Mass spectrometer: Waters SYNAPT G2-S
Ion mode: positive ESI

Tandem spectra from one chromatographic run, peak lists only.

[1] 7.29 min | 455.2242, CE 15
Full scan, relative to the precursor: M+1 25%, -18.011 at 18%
strong (>30%): 419.2422 403.2388 281.2370 281.2052 279.1915 265.1976 257.1579 185.1388 119.0841
medium (5-30%): 359.1331 260.1632 242.8481 199.0188 196.9768

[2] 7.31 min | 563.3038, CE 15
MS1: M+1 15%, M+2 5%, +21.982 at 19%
strong (>30%): 510.5421 497.2446 441.1566 437.2639 391.2138 391.1351 389.3175 389.1685 371.2568 360.2384 317.1779 269.0773 252.1365 249.0187

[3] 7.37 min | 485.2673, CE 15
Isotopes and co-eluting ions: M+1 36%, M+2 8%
strong (>30%): 485.2674 447.2375 311.2511 311.1644 310.2279 309.2420 291.1629 288.1968 255.2059 199.0236 195.0461 162.1334 160.9915 106.0666

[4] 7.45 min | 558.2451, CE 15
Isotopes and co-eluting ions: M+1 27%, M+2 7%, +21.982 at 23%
strong (>30%): 517.2135 485.2492 460.7648 460.2696 439.3006 438.2999 383.2487 378.7850 365.2081 305.0926 241.0937 162.9969 155.0849 142.9395

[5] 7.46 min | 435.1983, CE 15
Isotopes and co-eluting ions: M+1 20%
strong (>30%): 377.1790 367.2196 333.2078 303.1579 274.9296 262.1804 245.2257 237.0989 210.0682 200.0244 161.1368 145.0644 134.0955 105.0740

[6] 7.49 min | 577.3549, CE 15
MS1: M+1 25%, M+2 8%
strong (>30%): 577.3532 505.3328
medium (5-30%): 506.3345
weak (<5%): 507.3386 429.2803

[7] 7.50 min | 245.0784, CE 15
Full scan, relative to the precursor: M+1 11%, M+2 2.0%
strong (>30%): 239.8886 226.2501 211.1090 207.0342 206.1499 203.0990 202.1275 185.8955 180.0921 163.1111 162.1242 158.0717 145.0662 115.0556

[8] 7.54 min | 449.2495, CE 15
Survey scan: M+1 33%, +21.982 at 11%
strong (>30%): 449.2525 431.2381 393.0858
medium (5-30%): 447.1819 432.2439 373.2453 343.2130 337.0269 337.0186 277.8215 163.0140 143.0848 137.8999 134.8354

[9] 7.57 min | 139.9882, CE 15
strong (>30%): 128.0623

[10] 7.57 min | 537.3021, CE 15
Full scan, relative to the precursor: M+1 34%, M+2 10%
strong (>30%): 537.3046 519.2960
medium (5-30%): 520.2943 520.2681 508.2644 479.2946 365.2252 361.2374 360.2631 312.1610 308.9788 306.1779 180.1058 144.9961

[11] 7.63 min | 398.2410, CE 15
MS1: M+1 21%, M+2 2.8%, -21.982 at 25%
strong (>30%): 398.2411

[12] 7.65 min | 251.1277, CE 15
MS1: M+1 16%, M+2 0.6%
strong (>30%): 165.0679
medium (5-30%): 197.0600 196.0577 183.1152 173.1346 158.9227 120.0813
